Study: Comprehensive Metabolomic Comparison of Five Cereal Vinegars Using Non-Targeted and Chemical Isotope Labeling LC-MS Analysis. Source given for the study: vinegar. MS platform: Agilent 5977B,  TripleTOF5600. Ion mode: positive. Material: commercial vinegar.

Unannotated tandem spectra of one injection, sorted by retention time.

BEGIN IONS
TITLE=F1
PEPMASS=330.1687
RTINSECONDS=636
166.0647 218
184.0741 229
185.0838 155
210.0874 65
211.0976 94
216.0997 87
254.1544 78
298.1390 181
299.1486 456
330.1693 999
END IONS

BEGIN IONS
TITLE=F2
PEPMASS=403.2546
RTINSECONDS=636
86.0980 999
143.0486 380
144.0992 578
167.0668 396
173.0581 651
189.0983 453
201.0526 998
254.1456 394
258.1880 530
385.1472 462
END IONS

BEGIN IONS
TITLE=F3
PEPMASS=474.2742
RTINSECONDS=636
70.0667 209
144.1022 261
213.1236 999
214.1265 492
234.1697 200
241.1176 305
242.1150 195
340.1774 151
384.1545 150
456.1763 268
END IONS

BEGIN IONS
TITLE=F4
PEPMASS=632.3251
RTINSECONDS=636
180.0594 54
196.0927 53
245.1101 70
293.1118 100
293.1448 999
362.1510 83
362.1715 431
369.1572 39
370.1367 39
632.3182 75
END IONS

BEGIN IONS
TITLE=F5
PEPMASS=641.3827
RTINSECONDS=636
86.0972 145
132.1033 72
143.1198 45
171.1132 199
189.1202 124
199.1803 41
257.1878 49
284.1949 83
302.2053 999
340.1912 35
END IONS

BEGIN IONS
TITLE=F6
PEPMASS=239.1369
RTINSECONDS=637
70.0701 296
72.0854 282
80.0525 513
122.0965 999
144.1039 823
148.1199 296
182.0869 239
211.1366 289
211.1542 579
239.1357 342
END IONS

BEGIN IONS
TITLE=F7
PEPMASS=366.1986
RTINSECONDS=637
113.9719 21
196.0939 104
221.1646 34
249.1591 104
277.1478 47
295.1618 491
302.1337 23
302.1950 23
348.1883 25
366.1977 999
END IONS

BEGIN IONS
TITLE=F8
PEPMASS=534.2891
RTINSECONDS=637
141.1024 239
169.0942 183
213.1186 192
240.1366 142
295.1700 128
375.1976 119
403.2042 123
437.2022 129
516.2385 140
534.2906 999
END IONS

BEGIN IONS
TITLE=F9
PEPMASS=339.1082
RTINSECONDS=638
120.0766 514
120.0851 386
122.0588 486
132.0784 405
136.0523 479
164.0718 827
197.1229 330
240.1254 682
321.1253 420
321.1784 999
END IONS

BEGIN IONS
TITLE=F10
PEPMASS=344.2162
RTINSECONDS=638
55.0589 124
72.0821 999
86.0982 775
128.1066 382
156.1020 132
162.1034 123
185.1640 273
189.1218 304
213.1584 70
245.1809 108
END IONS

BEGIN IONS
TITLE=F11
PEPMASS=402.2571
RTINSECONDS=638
69.0713 39
86.0979 116
98.0975 68
144.1014 999
152.0728 38
186.1093 35
231.1721 41
257.1844 318
285.1777 54
366.1959 66
END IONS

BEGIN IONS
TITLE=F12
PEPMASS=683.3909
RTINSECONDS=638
72.0832 349
185.1636 268
189.1224 999
213.1603 464
245.1882 294
255.1696 957
344.2083 677
344.2448 696
344.2654 470
362.1736 250
END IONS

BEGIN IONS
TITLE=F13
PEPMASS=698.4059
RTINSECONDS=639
155.1161 104
200.1404 999
228.1370 689
341.1739 334
359.1179 316
359.1601 303
359.2269 947
445.1315 117
678.3152 145
680.2592 181
END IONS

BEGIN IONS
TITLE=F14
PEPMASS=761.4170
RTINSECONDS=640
169.1309 147
384.1414 131
422.1915 448
447.2532 159
449.2298 231
491.2155 139
563.2703 119
580.3259 182
580.3526 283
761.4194 999
END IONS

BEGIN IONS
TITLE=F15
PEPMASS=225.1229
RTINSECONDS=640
98.0189 169
108.0258 228
151.0369 389
164.9655 188
165.0677 188
192.9984 691
193.0142 203
209.0229 245
209.0340 999
211.0102 212
END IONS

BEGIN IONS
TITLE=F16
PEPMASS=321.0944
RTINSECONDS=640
70.0694 193
114.9496 165
148.0738 441
186.9633 180
189.0798 242
205.0959 157
275.1669 201
275.1799 730
303.1796 153
321.0982 999
END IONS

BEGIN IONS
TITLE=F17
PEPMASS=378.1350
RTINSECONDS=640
72.0826 288
120.0681 248
154.0156 608
183.1028 255
221.1277 262
235.1397 481
235.1543 364
268.0810 247
295.0875 518
378.1322 999
END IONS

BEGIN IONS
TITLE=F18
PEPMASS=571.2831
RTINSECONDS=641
158.0956 138
168.0794 188
185.1079 184
187.1092 164
284.1358 185
293.1119 240
385.1836 324
456.2159 160
456.2401 278
571.2773 999
END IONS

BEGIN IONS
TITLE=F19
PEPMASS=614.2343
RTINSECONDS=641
213.1573 456
253.1361 191
275.1615 578
297.0635 248
340.1733 266
344.2546 535
366.1129 230
394.1100 999
596.2076 235
596.3748 176
END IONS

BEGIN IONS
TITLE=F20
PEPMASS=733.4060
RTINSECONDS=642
136.0765 330
235.1445 830
263.1365 722
350.1068 191
362.1614 259
394.1070 360
394.1742 259
394.1976 383
394.2355 999
509.1598 448
END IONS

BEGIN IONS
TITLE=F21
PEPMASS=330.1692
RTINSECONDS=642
166.0641 236
184.0741 204
185.0821 161
210.0920 71
211.0987 104
216.1010 80
254.1499 82
298.1470 246
299.1525 440
330.1685 999
END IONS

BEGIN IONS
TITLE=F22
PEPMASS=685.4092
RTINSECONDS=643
74.0632 35
86.0983 99
142.1253 33
187.1445 289
197.1326 31
215.1379 446
233.1488 380
328.2247 175
344.2505 36
346.2338 999
END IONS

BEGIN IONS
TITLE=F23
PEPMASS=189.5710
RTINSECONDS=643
56.9697 135
104.0535 122
136.0111 139
143.0597 190
145.0715 192
146.0818 96
154.0106 346
159.0900 999
173.1039 969
174.1131 525
END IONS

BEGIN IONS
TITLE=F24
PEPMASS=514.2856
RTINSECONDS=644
72.0823 417
130.0873 370
268.1626 278
286.1265 200
286.1465 200
296.1595 646
367.2353 999
395.2288 791
399.2269 206
496.2686 624
END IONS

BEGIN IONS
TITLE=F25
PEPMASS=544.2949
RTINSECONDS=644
86.0969 503
144.0787 164
233.1491 555
312.1513 227
328.1419 439
397.2268 272
397.2444 826
425.2348 999
480.2010 249
526.2148 243
END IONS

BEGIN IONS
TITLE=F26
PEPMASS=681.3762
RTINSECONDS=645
86.1000 87
116.0707 849
183.1122 150
197.1290 220
309.0822 98
340.1881 999
342.1862 163
584.3033 89
663.3542 119
681.3784 410
END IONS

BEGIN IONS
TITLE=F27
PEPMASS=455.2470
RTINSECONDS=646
86.1004 399
101.0733 319
184.1328 979
212.1284 725
226.1185 999
227.1057 770
312.1828 441
322.1641 697
409.1744 337
437.1774 348
END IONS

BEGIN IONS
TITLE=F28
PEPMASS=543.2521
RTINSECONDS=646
140.0644 212
144.0821 290
171.0897 455
207.0450 206
224.0567 268
327.1368 712
428.2016 999
499.1946 360
525.2331 205
525.2668 246
END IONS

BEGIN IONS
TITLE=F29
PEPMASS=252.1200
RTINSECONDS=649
67.0564 27
70.0653 23
137.1121 87
138.0575 58
138.1100 62
139.0352 382
167.0672 29
210.1082 16
234.1130 123
252.1234 999
END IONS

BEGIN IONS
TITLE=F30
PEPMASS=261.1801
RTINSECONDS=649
56.0529 162
57.0377 54
69.0727 156
74.0627 404
84.0469 50
86.0984 999
142.1213 125
143.1171 60
160.1353 642
187.1434 484
END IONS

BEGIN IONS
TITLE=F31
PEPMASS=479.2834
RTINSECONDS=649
86.0982 804
136.0772 79
157.1312 653
165.0557 73
182.0784 156
185.1253 556
252.1145 103
253.1889 117
295.1617 999
298.2034 180
END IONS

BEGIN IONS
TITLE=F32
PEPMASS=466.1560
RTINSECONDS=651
180.0892 633
287.1043 800
301.1007 615
308.0969 829
408.1771 954
420.1504 968
438.2059 988
438.2370 741
448.1197 999
448.1959 749
END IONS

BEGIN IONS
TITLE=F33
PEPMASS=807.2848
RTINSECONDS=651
283.0725 877
301.0812 57
319.0526 736
337.0612 52
527.1947 407
563.1635 999
563.2275 44
807.2947 111
END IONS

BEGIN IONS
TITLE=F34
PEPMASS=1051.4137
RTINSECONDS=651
283.0745 148
319.0525 288
527.1967 199
563.1711 999
807.2905 61
END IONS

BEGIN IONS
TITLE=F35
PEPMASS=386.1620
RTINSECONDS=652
70.0672 93
120.0802 67
136.0058 63
144.1033 170
245.1253 131
264.1019 583
271.0518 95
283.0766 999
299.0472 890
345.0545 129
END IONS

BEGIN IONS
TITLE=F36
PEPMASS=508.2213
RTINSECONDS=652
120.0815 36
154.0753 30
245.1282 140
264.1022 999
283.0767 621
END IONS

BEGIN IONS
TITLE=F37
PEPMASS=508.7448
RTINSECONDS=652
120.0796 45
136.0087 56
217.1299 90
245.1197 44
245.1351 115
246.1324 87
264.1008 935
281.0463 52
283.0760 999
284.0793 229
END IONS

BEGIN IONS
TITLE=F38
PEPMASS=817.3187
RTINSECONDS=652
283.0755 566
329.0789 999
527.1871 310
573.1893 367
END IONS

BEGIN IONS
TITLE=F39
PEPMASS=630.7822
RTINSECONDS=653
245.1264 130
246.1336 50
264.0992 999
283.0721 537
284.0750 146
299.0481 31
386.1564 55
386.6661 124
END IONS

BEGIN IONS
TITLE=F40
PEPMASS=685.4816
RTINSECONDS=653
70.0668 50
183.1487 187
185.1646 35
211.1447 151
229.1536 147
245.1835 60
283.0707 52
342.2376 999
END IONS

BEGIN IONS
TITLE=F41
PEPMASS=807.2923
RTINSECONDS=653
283.0747 758
319.0512 676
434.0920 50
492.2188 30
519.1345 31
527.1904 431
563.1696 999
599.1606 62
END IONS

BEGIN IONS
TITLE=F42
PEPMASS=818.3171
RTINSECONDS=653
283.0740 436
284.0740 214
329.0794 999
330.0828 458
445.2704 196
527.1854 70
528.1876 230
528.2104 117
573.2021 129
574.2059 336
END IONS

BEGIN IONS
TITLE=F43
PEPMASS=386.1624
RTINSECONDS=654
70.0670 132
136.0071 110
144.1014 306
217.1404 100
245.1266 177
264.1014 856
283.0765 999
299.0495 829
301.0764 141
345.0551 176
END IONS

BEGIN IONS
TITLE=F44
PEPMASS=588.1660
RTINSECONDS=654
185.1603 500
201.1183 303
213.1256 999
213.1585 339
298.0580 302
299.0445 802
344.0521 312
344.2509 300
345.0522 457
542.1674 693
END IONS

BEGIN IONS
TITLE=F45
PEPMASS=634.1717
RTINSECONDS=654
173.1195 265
201.1145 278
298.0411 178
299.0414 178
344.0457 999
345.0434 198
390.0527 316
451.1095 198
542.1566 720
588.1756 257
END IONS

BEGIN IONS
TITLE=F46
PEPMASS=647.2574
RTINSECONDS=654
155.0710 315
167.0681 215
175.0744 405
201.0548 209
219.0633 921
231.0649 327
245.1271 999
301.1062 131
385.1244 261
403.1413 220
END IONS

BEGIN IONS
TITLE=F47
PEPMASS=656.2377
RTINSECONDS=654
188.0363 59
247.0411 90
265.0477 62
339.1010 99
350.1201 55
368.1305 105
394.1048 577
412.1171 999
656.2368 478
END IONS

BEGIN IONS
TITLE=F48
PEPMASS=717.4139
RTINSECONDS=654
86.0983 103
185.1639 618
213.1609 731
245.1867 96
342.2404 92
344.2525 999
383.0807 86
383.0976 164
419.1297 99
699.3004 91
END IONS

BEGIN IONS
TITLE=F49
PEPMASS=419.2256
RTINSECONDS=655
70.0661 396
120.0800 492
149.0268 323
166.0854 999
181.0987 867
209.0939 493
230.1422 260
283.0796 262
337.0171 429
401.1669 561
END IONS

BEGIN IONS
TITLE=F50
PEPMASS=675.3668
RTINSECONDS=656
86.0973 93
132.1023 86
143.1181 599
166.0851 149
171.1122 558
209.0913 101
284.1930 69
302.2065 999
374.1588 110
396.1548 79
END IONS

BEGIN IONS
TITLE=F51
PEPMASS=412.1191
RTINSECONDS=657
120.0868 151
188.0388 420
247.0409 527
257.0986 221
265.0569 149
269.1345 188
317.1566 286
321.0651 192
350.1027 172
394.0989 999
END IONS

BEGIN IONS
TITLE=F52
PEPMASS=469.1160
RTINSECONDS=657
163.0854 155
191.0794 201
235.0135 291
237.0320 329
265.0266 623
265.0837 171
281.0258 471
384.1019 269
428.0921 999
451.1491 198
END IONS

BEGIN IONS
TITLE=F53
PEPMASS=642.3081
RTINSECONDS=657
70.0672 112
120.0788 313
166.0867 906
181.0970 489
209.0919 487
263.1430 138
328.1729 62
356.1551 80
374.1644 999
396.1464 38
END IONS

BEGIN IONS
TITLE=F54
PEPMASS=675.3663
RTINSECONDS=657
86.0977 125
132.1059 70
143.1198 503
171.1127 538
181.0999 82
209.0895 77
284.1955 78
302.2065 999
374.1704 111
675.3691 114
END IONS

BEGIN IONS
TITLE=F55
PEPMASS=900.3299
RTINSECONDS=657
177.0535 593
309.0944 999
405.1172 95
412.1209 101
423.1370 74
441.1368 453
527.2083 150
527.2405 93
573.1868 162
656.2364 237
END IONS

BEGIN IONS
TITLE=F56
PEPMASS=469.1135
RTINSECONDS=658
163.0819 133
207.0195 98
235.0042 97
235.0200 194
237.0325 174
265.0290 471
281.0227 514
384.1019 346
428.0947 999
451.1694 96
END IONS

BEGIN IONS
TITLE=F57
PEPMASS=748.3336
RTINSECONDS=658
120.0812 206
166.0860 999
167.0900 264
181.0965 417
182.0981 130
209.0908 515
210.0950 197
374.1727 914
375.1716 797
748.3260 191
END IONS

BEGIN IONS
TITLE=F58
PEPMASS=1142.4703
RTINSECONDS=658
231.0774 39
396.1511 999
769.2917 332
769.3222 530
1142.4554 197
END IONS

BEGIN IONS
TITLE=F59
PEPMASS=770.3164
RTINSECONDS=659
231.0714 84
232.0769 33
249.0819 82
250.0862 41
396.1512 735
396.2261 39
397.1555 999
770.3234 333
END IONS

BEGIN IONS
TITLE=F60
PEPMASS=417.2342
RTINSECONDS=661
86.0969 135
144.1017 999
194.0798 141
199.1008 143
246.1451 129
286.1203 150
286.1417 161
308.2108 200
353.0938 191
400.1608 152
END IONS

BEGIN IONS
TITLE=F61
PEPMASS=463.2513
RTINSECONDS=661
70.0679 44
120.0818 41
199.1437 23
213.1229 26
217.1350 93
245.1298 116
261.1619 33
358.2091 29
358.2331 24
463.2472 999
END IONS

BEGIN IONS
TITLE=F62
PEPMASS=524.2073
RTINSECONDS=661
185.1660 41
213.1205 201
262.0614 36
312.2014 43
381.1570 44
427.1324 67
427.1661 213
506.1636 73
506.2541 46
524.2031 999
END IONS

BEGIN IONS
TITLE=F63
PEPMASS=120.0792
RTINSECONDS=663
50.0199 220
51.0260 481
59.0534 159
60.9869 506
65.0379 84
75.0265 314
77.0406 999
91.0547 346
103.0568 53
END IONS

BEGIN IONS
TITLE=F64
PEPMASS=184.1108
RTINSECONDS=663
77.0399 164
79.0574 105
128.0606 110
139.0530 111
141.0628 140
154.0671 99
167.0722 228
168.0859 275
169.0834 127
184.1138 999
END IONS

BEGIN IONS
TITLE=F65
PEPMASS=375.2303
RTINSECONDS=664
70.0706 367
120.0719 385
144.1008 999
145.1063 635
179.0808 441
182.0963 385
197.0698 801
199.1079 589
329.1151 717
375.2354 596
END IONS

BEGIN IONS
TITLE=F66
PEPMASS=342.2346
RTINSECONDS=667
70.0675 339
72.0830 551
84.0462 405
86.0981 696
132.1021 409
138.0904 193
155.1198 95
183.1121 999
197.1284 103
229.1535 547
END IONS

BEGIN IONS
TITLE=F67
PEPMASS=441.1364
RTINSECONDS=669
115.0383 34
117.0317 85
145.0276 324
149.0583 69
177.0554 999
229.1571 51
309.0999 115
329.0948 33
END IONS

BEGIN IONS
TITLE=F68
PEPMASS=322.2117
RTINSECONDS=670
123.0904 37
149.1089 78
151.1199 91
163.1215 360
164.1279 182
191.1151 116
209.1314 36
220.1444 69
276.2034 873
322.2083 999
END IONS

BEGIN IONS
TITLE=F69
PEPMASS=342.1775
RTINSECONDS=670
70.0671 821
72.0830 253
86.0972 340
132.1018 248
183.1131 587
183.1478 548
211.1402 174
229.1540 999
296.1754 151
342.1820 336
END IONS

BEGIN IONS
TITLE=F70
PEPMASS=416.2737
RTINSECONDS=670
70.0654 87
82.0666 100
126.0917 253
144.1049 118
211.1744 101
239.1745 999
267.1647 284
370.0877 89
398.1789 104
398.2601 693
END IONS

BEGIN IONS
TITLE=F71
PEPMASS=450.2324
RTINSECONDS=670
144.0992 253
180.0959 337
206.1187 259
263.1362 944
264.1429 978
319.1374 251
353.1679 377
406.1680 324
432.2163 459
450.2384 999
END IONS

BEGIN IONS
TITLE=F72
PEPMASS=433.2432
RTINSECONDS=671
70.0670 390
86.0988 217
120.0786 245
183.1480 999
187.1084 107
211.1374 751
223.1085 423
341.0889 216
369.1271 262
433.2411 508
END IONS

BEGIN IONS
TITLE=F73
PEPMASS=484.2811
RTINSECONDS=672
70.0670 309
86.0965 453
183.1476 778
185.1287 231
211.1416 484
282.1508 247
282.1791 999
367.2683 312
395.2301 227
395.2650 243
END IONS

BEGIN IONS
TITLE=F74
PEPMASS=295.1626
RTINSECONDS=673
70.0687 145
140.0732 98
147.0828 73
168.0749 147
196.0930 999
236.0870 104
237.0743 70
249.1029 95
249.1430 465
280.1049 101
END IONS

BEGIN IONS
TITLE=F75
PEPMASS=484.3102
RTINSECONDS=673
86.0980 580
157.1315 390
183.1482 999
185.1266 422
211.1429 967
282.1806 955
367.2410 594
367.2755 418
395.2357 857
395.2687 492
END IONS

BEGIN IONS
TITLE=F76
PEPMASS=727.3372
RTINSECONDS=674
222.0862 31
240.0938 58
263.1381 266
359.0535 45
360.1888 999
368.1517 85
465.2236 49
709.2811 30
710.3052 40
END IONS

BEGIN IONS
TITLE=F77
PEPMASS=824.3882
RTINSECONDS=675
226.1174 179
262.1551 193
354.1736 320
373.2001 140
501.2572 296
581.2527 267
709.3173 790
709.3427 419
806.3048 170
824.3882 999
END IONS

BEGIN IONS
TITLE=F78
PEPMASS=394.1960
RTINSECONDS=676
120.0832 999
166.0849 490
182.0804 923
230.1202 691
235.1542 777
297.1367 611
305.1510 796
376.1285 687
376.2106 589
376.2339 491
END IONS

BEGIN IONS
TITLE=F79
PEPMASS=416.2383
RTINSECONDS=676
70.0693 137
86.0967 64
144.1020 999
239.1749 146
245.1277 60
245.1477 114
267.1842 70
273.1334 227
279.0950 57
398.1377 120
END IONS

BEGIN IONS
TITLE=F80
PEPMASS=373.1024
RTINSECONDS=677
115.0554 123
137.0598 564
160.0510 544
173.0618 150
175.0742 999
201.0540 523
219.0643 569
231.0664 254
293.0775 113
337.1067 148
END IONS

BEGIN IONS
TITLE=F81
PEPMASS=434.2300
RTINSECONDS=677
86.0983 282
128.1104 197
166.0508 588
245.1068 188
279.1355 853
282.1208 146
388.1494 429
416.1441 133
416.1822 534
434.2313 999
END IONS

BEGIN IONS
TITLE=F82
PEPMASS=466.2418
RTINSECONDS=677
110.0715 137
242.0984 152
249.1120 999
305.1804 242
351.1801 153
353.1678 276
367.1477 219
402.1462 131
448.1815 190
448.2332 363
END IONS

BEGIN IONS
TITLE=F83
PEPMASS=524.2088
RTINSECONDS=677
213.1190 70
234.0820 56
245.1279 37
262.0823 63
280.0852 70
379.2330 46
381.1512 88
409.2005 40
427.1522 121
524.2073 999
END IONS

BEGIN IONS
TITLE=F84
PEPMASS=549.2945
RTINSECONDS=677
155.0789 30
265.1176 72
293.1437 64
320.1866 28
344.1137 25
417.1855 28
452.2398 29
459.1659 29
531.2724 55
549.2946 999
END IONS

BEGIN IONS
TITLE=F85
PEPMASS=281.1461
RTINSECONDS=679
77.0425 406
103.0519 445
131.0480 334
133.0744 449
145.0768 469
149.0228 654
150.0304 358
151.0305 805
235.0526 299
248.9800 999
END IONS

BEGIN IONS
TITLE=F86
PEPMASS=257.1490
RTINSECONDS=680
70.0673 273
72.0833 789
84.0457 999
110.0698 92
138.0926 341
146.1147 155
181.0508 180
183.1094 753
195.0682 130
211.0633 591
END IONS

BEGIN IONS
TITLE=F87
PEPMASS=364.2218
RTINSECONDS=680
72.0820 268
77.0378 50
103.0526 114
120.0812 999
121.0891 79
182.0306 57
219.1457 550
247.1466 150
252.0954 84
253.1476 191
END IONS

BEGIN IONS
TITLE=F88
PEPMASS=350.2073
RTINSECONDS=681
86.0980 999
120.0817 700
157.1333 366
166.0546 71
166.0873 624
185.1315 349
237.1242 437
240.0432 85
273.0357 106
304.1261 112
END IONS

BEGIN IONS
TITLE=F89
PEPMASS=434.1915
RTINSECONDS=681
70.0679 239
116.0733 77
120.0829 92
124.0359 62
144.1062 72
162.0701 46
204.0923 46
208.1124 46
245.1098 999
279.1335 80
END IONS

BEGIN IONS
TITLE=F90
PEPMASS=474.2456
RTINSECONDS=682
72.0844 568
86.0982 886
186.1094 999
214.1041 652
261.1628 412
299.1956 551
338.1395 469
342.1791 471
370.1635 490
456.1482 816
END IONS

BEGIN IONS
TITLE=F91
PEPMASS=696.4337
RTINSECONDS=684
73.0664 57
147.0998 317
223.1048 31
277.1658 32
373.1647 52
478.2129 39
515.3116 51
587.3386 69
678.3074 47
679.4058 999
END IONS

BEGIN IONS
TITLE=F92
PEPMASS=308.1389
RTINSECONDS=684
181.0771 86
204.0771 63
237.1211 62
248.0692 57
252.1447 55
262.1303 241
264.1486 372
280.1392 51
290.1126 52
308.1357 999
END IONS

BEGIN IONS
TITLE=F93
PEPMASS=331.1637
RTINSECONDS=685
188.0737 43
200.0569 80
215.0774 275
216.0892 359
217.0959 321
229.1000 118
243.1120 112
285.1519 161
287.1542 66
331.1641 999
END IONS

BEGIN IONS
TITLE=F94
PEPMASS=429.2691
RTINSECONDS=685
70.0684 404
86.0977 215
157.0956 276
167.0795 327
173.1283 386
185.0924 518
280.1660 370
298.1732 311
316.1924 171
429.2662 999
END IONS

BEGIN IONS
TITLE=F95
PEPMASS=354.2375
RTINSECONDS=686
70.0675 765
86.0975 115
98.0616 87
110.0762 53
126.0564 42
144.1012 812
183.1470 290
211.1428 235
237.0778 53
241.1521 999
END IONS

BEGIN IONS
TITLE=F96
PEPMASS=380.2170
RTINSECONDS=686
74.0627 297
86.0982 698
120.0799 501
142.1224 496
152.1056 186
166.0867 594
187.1424 923
215.1391 823
221.1315 172
267.1315 999
END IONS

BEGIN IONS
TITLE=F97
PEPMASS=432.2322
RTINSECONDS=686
86.0986 156
98.1001 80
144.1019 999
151.0757 94
197.1276 137
243.1307 245
273.1445 282
282.0858 121
301.1384 197
386.1339 82
END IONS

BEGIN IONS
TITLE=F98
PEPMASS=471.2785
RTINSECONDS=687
120.0856 374
213.1241 436
243.0846 333
259.1044 412
260.1939 413
340.1462 315
340.1799 630
356.1641 725
407.0290 344
453.2135 999
END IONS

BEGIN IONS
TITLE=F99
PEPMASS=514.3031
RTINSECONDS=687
86.0951 405
172.0708 958
173.0748 298
257.1643 489
285.1580 896
286.1552 999
367.1885 450
370.2428 316
399.2343 625
514.3088 532
END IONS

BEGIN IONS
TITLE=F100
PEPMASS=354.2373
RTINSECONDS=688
70.0678 849
86.0983 121
98.0626 75
126.0526 44
144.1020 844
183.1492 386
211.0688 57
211.1423 290
241.1553 999
336.1544 68
END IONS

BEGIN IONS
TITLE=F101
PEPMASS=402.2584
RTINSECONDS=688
84.0821 178
86.0988 144
130.0870 999
243.1685 541
245.1851 57
271.1663 108
384.1397 32
END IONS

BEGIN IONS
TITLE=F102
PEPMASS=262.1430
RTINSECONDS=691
55.9351 148
57.0776 149
79.0571 197
91.0534 259
96.0457 999
102.0438 150
149.0977 211
173.0928 195
174.0542 146
181.1195 133
END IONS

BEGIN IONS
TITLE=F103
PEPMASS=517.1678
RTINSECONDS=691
235.0761 61
263.0789 54
293.0562 54
295.0811 75
297.1016 54
308.0721 70
323.0894 186
351.0865 85
420.1997 64
517.1646 999
END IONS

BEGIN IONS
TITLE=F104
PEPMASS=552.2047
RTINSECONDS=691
151.0386 121
245.0416 334
291.0669 261
308.0636 148
323.0922 583
351.0822 999
369.0979 658
443.1396 351
517.1472 147
517.1776 455
END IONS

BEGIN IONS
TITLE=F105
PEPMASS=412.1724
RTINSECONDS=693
149.0614 62
156.1364 89
171.0854 80
208.0844 88
216.1049 110
244.0953 999
254.0936 98
394.1127 54
394.1631 68
412.1747 606
END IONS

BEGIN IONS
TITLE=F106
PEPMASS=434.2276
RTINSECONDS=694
70.0672 103
132.0808 239
178.0853 999
217.0466 139
218.0559 103
249.0800 99
275.1618 112
291.1713 393
319.1657 155
434.2321 121
END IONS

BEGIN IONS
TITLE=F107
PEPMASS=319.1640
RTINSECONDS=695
119.0595 153
131.0566 45
163.0511 31
187.0854 21
205.0974 150
219.1104 59
233.1258 61
263.0980 40
301.1768 32
319.1620 999
END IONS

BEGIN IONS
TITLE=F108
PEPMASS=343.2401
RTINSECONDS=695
70.0670 999
71.0689 271
84.0472 172
86.0984 281
101.0273 252
183.1493 706
184.1524 705
212.1490 426
246.1836 262
297.1490 647
END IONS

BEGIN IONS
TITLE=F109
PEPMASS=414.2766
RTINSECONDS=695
86.0994 999
87.0993 392
116.0694 492
157.1328 795
158.1382 472
185.1277 574
186.1322 482
230.1510 242
299.2084 237
414.2768 418
END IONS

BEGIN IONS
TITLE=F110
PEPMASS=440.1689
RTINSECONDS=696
144.1068 74
151.0434 391
213.1195 98
242.1528 79
244.0979 202
251.1284 71
260.1265 127
272.1249 416
422.1700 630
440.1699 999
END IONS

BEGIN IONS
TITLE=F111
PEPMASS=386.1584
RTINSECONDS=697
72.0823 82
86.0990 84
164.1084 85
189.1252 91
192.1015 773
216.1030 141
262.1013 75
274.1115 56
371.1399 78
386.1610 999
END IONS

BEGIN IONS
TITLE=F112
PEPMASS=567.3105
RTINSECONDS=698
86.0983 156
129.0675 95
212.1022 86
240.0961 386
325.1855 378
353.1808 999
424.2553 317
452.2469 729
549.2645 51
567.3060 102
END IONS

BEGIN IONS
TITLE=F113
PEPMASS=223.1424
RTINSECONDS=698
115.0039 72
133.0142 61
162.9668 69
164.9825 104
175.9796 71
177.1393 160
189.0220 71
191.0012 754
207.0320 999
209.0131 48
END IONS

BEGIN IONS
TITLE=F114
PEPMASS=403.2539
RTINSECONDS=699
72.0831 528
86.0963 656
173.1278 818
185.1272 538
189.1227 933
204.1089 566
219.1310 670
272.1593 513
385.1431 555
385.1633 999
END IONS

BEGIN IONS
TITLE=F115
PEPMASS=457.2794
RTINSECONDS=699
86.0988 426
155.1192 288
200.1388 999
201.1446 678
213.1139 217
228.1303 606
229.1394 524
341.2169 229
342.2260 458
457.2755 265
END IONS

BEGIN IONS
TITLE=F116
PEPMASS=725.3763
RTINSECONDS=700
226.1154 280
366.1703 169
452.2513 153
497.2737 208
515.2781 999
576.2697 179
594.2944 534
707.3418 226
707.3812 355
725.3832 417
END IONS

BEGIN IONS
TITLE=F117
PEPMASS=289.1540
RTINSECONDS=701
130.0659 847
132.0442 278
144.0984 113
146.0588 130
156.1016 85
158.0596 999
160.0753 159
187.0818 91
243.1485 800
289.1523 668
END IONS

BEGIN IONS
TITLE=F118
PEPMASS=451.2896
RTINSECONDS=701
70.0676 390
98.0643 119
126.0543 113
144.1027 399
183.1491 208
195.1159 132
211.1461 193
241.1548 999
338.2043 621
451.2837 600
END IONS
